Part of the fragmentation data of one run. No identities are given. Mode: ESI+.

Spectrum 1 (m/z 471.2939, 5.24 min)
85.0835 70
86.0868 56
99.0987 52
100.1024 76
157.1595 50
184.1786 63
286.2651 100
304.2758 66
384.2326 90
402.2431 78

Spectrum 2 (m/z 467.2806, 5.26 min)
84.0801 95
98.0957 84
99.0990 83
282.2517 100
283.2549 98
300.2625 68
380.2191 96
381.2223 85
398.2297 82
399.2330 81

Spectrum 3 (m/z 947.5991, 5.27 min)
86.0869 53
101.1058 61
143.0719 75
144.0751 94
386.2382 54
387.2428 73
388.2457 69
404.2506 82
405.2535 100
406.2565 88

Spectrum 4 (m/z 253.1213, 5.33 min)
101.0597 1
180.1138 11
181.1171 5
207.0968 2
209.1122 2
225.1071 14
226.1104 3
227.1228 1
235.1320 1
253.1213 100

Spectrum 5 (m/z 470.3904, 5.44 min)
86.0868 84
87.0901 62
99.0900 78
101.1057 68
114.1092 88
128.1247 63
129.1281 100
142.1313 74
157.1499 61
348.3116 73

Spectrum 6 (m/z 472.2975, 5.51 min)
86.0868 73
89.0598 75
100.1023 67
185.1822 66
287.2685 96
305.2798 76
385.2360 95
403.2463 100
419.1721 72
437.1870 79

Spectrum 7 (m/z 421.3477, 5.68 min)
95.0493 69
100.1025 70
109.0649 67
114.0913 68
123.0807 74
317.2782 100
331.2943 68
335.2888 70
385.1625 78
403.1748 84

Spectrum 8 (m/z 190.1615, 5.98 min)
85.0834 33
86.0868 20
110.0867 20
112.1023 23
113.1057 24
114.1180 46
115.1214 45
129.1370 21
140.1247 100
158.1354 58

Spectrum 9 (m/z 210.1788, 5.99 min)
86.0867 18
87.0900 13
88.0660 12
97.0744 13
112.0933 19
114.1090 25
116.1246 45
131.1437 18
142.1314 100
160.1420 69

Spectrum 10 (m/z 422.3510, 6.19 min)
85.0835 65
86.0868 70
100.1023 83
183.1663 76
256.2546 100
257.2579 65
318.2826 71
332.2983 84
350.3087 86
368.3193 97

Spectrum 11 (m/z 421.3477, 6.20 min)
85.0834 74
100.1023 81
182.1631 65
255.2511 87
256.2546 76
299.2689 77
317.2788 70
331.2949 89
349.3056 85
367.3160 100

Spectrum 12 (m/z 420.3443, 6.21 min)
89.0599 62
99.0443 86
99.0991 62
100.1026 65
255.2516 67
330.2917 68
348.3021 82
366.3126 86
385.1657 93
403.1761 100

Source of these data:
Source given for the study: environmental samples
Mass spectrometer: Q Exactive
Study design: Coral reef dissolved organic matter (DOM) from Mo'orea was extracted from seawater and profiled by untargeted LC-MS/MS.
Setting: coral reef, Mo'orea
Material: seawater DOM (PPL extract)
Method: Q Exactive LC-MS/MS, PPL extract
Title: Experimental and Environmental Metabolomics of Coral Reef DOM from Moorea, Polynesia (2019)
